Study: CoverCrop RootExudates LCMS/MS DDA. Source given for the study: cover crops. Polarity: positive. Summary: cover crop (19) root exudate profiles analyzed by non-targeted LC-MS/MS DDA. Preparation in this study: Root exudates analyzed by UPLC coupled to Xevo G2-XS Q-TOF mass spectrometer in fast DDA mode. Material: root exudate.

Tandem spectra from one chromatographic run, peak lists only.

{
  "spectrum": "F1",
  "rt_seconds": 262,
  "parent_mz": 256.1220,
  "mz_values": [244.0103, 238.1712, 226.1306, 220.9854, 200.1326, 199.1423, 199.1334, 198.1248, 195.1078, 193.0728, 191.9823, 187.1758, 184.1189, 178.1178, 175.1005, 169.0793, 163.0826, 157.0482, 153.0733, 152.1052, 149.0303, 144.0554, 134.0940, 130.0643, 124.1166, 115.0427, 109.1043, 109.0706, 108.0835, 108.0476, 107.0809, 99.0137, 88.0404, 83.0925, 77.0331, 55.0407],
  "intensity_values": [87, 102, 81, 78, 78, 839, 465, 999, 113, 128, 81, 142, 149, 81, 160, 76, 198, 285, 84, 235, 183, 93, 84, 189, 105, 84, 166, 90, 122, 96, 84, 113, 171, 367, 87, 102]
}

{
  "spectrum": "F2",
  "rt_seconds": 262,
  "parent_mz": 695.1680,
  "mz_values": [546.0645, 414.0853, 414.0708, 413.0714, 356.0348, 355.0302, 338.0229, 337.0214],
  "intensity_values": [26, 115, 193, 999, 62, 211, 25, 55]
}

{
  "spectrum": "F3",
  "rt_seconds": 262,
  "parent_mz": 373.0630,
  "mz_values": [356.1895, 355.2335, 314.8792, 299.1225, 292.1472, 286.0904, 285.0770, 284.0688, 283.0607, 273.1383, 272.1449, 270.0522, 266.0580, 263.0880, 255.0605, 254.0520, 238.0752, 238.0580, 221.1327, 214.0921, 207.0646, 204.9869, 204.9745, 157.0465, 152.1131, 149.0234, 141.0662, 116.9962],
  "intensity_values": [24, 35, 23, 23, 27, 40, 719, 413, 999, 40, 21, 62, 26, 21, 66, 26, 36, 22, 30, 26, 36, 73, 21, 21, 23, 137, 23, 23]
}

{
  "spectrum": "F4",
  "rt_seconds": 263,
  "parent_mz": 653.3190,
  "mz_values": [608.2590, 600.2676, 596.1177, 595.2658, 590.6682, 569.3391, 569.3080, 511.5601, 487.0847, 484.3016, 452.6990, 430.0533, 429.1074, 429.0484, 418.1546, 415.8246, 413.0282, 411.0353, 388.0238, 380.1226, 371.0119, 370.9920, 367.3459, 352.9938, 350.1900, 335.1172, 332.3782, 313.1094, 284.2297, 267.1429, 204.9866, 204.9762, 150.0330, 149.0257, 112.1106, 95.0235],
  "intensity_values": [48, 54, 44, 46, 44, 107, 48, 68, 43, 88, 48, 209, 52, 999, 68, 46, 44, 90, 59, 56, 200, 47, 43, 114, 43, 58, 58, 60, 48, 72, 177, 69, 48, 62, 60, 43]
}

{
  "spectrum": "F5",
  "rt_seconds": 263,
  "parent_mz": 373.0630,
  "mz_values": [365.7312, 338.0780, 333.1737, 332.1615, 331.1641, 299.0768, 292.0729, 286.0821, 285.0755, 284.0656, 283.0604, 273.1388, 270.0559, 255.0739, 255.0589, 254.8790, 249.1706, 245.1072, 244.1801, 239.0703, 238.0677, 237.1405, 217.0632, 213.8576, 209.1503, 207.0680, 204.9875, 186.1125, 169.0398, 149.0306, 149.0206, 142.0788, 138.0651, 112.1138, 91.0555, 56.0515],
  "intensity_values": [32, 50, 35, 59, 32, 31, 48, 99, 731, 603, 999, 34, 67, 114, 31, 30, 59, 37, 34, 42, 46, 32, 40, 39, 37, 180, 42, 32, 39, 34, 123, 43, 57, 82, 42, 40]
}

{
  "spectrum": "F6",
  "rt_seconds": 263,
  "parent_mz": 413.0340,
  "mz_values": [379.0347, 378.1192, 377.2518, 368.1434, 361.0267, 356.1780, 332.1300, 331.1933, 321.0010, 318.0404, 314.1014, 296.0410, 278.0311, 277.0063, 263.0259, 263.0173, 250.0518, 250.0359, 220.1321, 213.0092, 210.1062, 209.0795, 208.0653, 206.0406, 204.9813, 204.9709, 204.0341, 190.0120, 167.0345, 156.1395, 154.9646, 153.0696, 149.0959, 149.0250, 138.0008, 114.0921],
  "intensity_values": [187, 200, 84, 99, 395, 73, 88, 118, 81, 74, 111, 442, 352, 144, 167, 104, 95, 421, 76, 97, 93, 99, 97, 108, 451, 119, 96, 80, 153, 99, 170, 105, 74, 999, 175, 124]
}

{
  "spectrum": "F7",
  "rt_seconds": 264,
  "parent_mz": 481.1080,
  "mz_values": [464.1779, 463.1820, 436.1476, 402.0948, 401.0417, 391.1378, 370.0467, 366.1254, 366.1160, 365.1237, 365.1112, 330.1614, 322.0547, 319.0647, 311.1516, 289.0700, 286.9624, 279.2053, 272.1098, 257.1187, 257.0691, 256.1310, 253.1197, 243.0437, 239.1335, 232.0712, 211.0650, 210.1486, 184.1357, 180.1042, 178.0863, 177.0875, 149.0226, 133.0532, 128.0881, 81.0715],
  "intensity_values": [104, 101, 94, 99, 93, 348, 121, 297, 100, 999, 676, 123, 99, 115, 93, 101, 93, 123, 121, 164, 145, 107, 99, 101, 156, 107, 115, 118, 132, 121, 93, 99, 189, 112, 110, 110]
}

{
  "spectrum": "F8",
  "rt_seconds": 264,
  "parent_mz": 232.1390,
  "mz_values": [216.0449, 215.0306, 214.1322, 204.0732, 200.1037, 200.0522, 196.0425, 190.1305, 188.1217, 184.1108, 173.0984, 168.0623, 161.0930, 161.0493, 160.0515, 159.1038, 159.0434, 145.0758, 132.0833, 131.0578, 131.0487, 130.0698, 129.0654, 128.0706, 117.0707, 115.0602, 115.0535, 114.0487, 112.1168, 112.1095, 106.0361, 103.0548, 96.0408, 95.0497, 83.0839, 79.0574],
  "intensity_values": [71, 113, 62, 62, 106, 86, 62, 81, 89, 76, 81, 167, 69, 86, 84, 108, 999, 133, 89, 357, 520, 76, 113, 84, 59, 150, 499, 59, 807, 422, 69, 212, 62, 160, 140, 59]
}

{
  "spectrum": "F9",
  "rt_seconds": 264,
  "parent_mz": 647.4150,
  "mz_values": [631.3663, 631.3487, 621.3019, 611.2814, 587.3408, 586.2870, 585.2877, 572.0858, 531.2075, 490.1358, 486.2332, 379.0333, 369.2759, 365.1177, 308.1432, 307.0232, 300.1075, 261.1354, 243.1328, 243.1231, 232.0484, 221.1381, 199.1004, 190.1224, 177.1221, 177.1016, 175.0930, 155.0693, 145.0480, 133.0952, 133.0843, 128.0780, 114.0658, 111.0457, 101.1136, 89.0596],
  "intensity_values": [280, 938, 236, 183, 193, 169, 176, 158, 155, 204, 341, 999, 176, 193, 183, 211, 376, 151, 218, 220, 376, 482, 257, 158, 179, 260, 287, 253, 222, 218, 636, 156, 257, 338, 158, 380]
}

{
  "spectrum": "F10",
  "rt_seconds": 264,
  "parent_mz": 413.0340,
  "mz_values": [395.1888, 380.0367, 379.0308, 378.1225, 378.1096, 369.2803, 333.2088, 317.0426, 296.0383, 278.0285, 277.0110, 263.0208, 250.0367, 247.1640, 232.0233, 232.0094, 231.1516, 222.1952, 222.1218, 222.0397, 219.0634, 209.1361, 207.0735, 206.0430, 204.9855, 204.0271, 174.1491, 172.1013, 167.0338, 163.0349, 149.0276, 149.0203, 121.0273, 112.1143, 111.0443, 107.0862],
  "intensity_values": [129, 150, 394, 271, 157, 119, 137, 222, 434, 998, 356, 198, 999, 124, 117, 142, 119, 152, 129, 203, 185, 124, 150, 147, 637, 173, 139, 178, 467, 122, 933, 756, 127, 147, 221, 129]
}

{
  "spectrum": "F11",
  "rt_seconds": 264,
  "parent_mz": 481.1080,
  "mz_values": [464.2612, 463.2341, 435.2743, 420.1385, 387.1259, 379.0520, 365.1536, 365.1318, 365.1129, 317.1916, 317.1422, 314.0782, 311.6652, 290.0437, 289.0451, 275.0933, 272.1039, 267.2252, 263.0615, 248.0726, 245.1258, 229.0639, 208.1044, 205.1033, 203.1108, 200.1166, 171.0834, 170.1177, 149.0177, 143.0891, 135.1156, 127.0730, 126.0586, 121.0308, 120.0811, 112.1137],
  "intensity_values": [140, 175, 130, 154, 203, 151, 338, 874, 999, 137, 207, 168, 133, 133, 158, 137, 140, 154, 154, 165, 161, 151, 206, 126, 130, 161, 144, 137, 203, 161, 130, 305, 130, 165, 144, 191]
}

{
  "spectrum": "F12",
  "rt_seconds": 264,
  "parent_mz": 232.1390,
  "mz_values": [215.0263, 205.1742, 192.9628, 189.1093, 187.1493, 187.1102, 173.7913, 172.1202, 164.0776, 159.0420, 158.0922, 156.0871, 151.0966, 150.0898, 146.0714, 145.1000, 143.0916, 143.0762, 135.0788, 131.0842, 131.0501, 130.0285, 129.0716, 128.0611, 121.1076, 121.0913, 119.0833, 117.0715, 117.0523, 115.0522, 112.1106, 109.9875, 98.0971, 90.9786, 83.0845, 77.0402],
  "intensity_values": [108, 71, 114, 71, 77, 254, 231, 126, 77, 999, 69, 86, 77, 111, 74, 69, 351, 71, 74, 205, 603, 69, 151, 140, 168, 134, 103, 361, 131, 185, 350, 69, 103, 69, 191, 97]
}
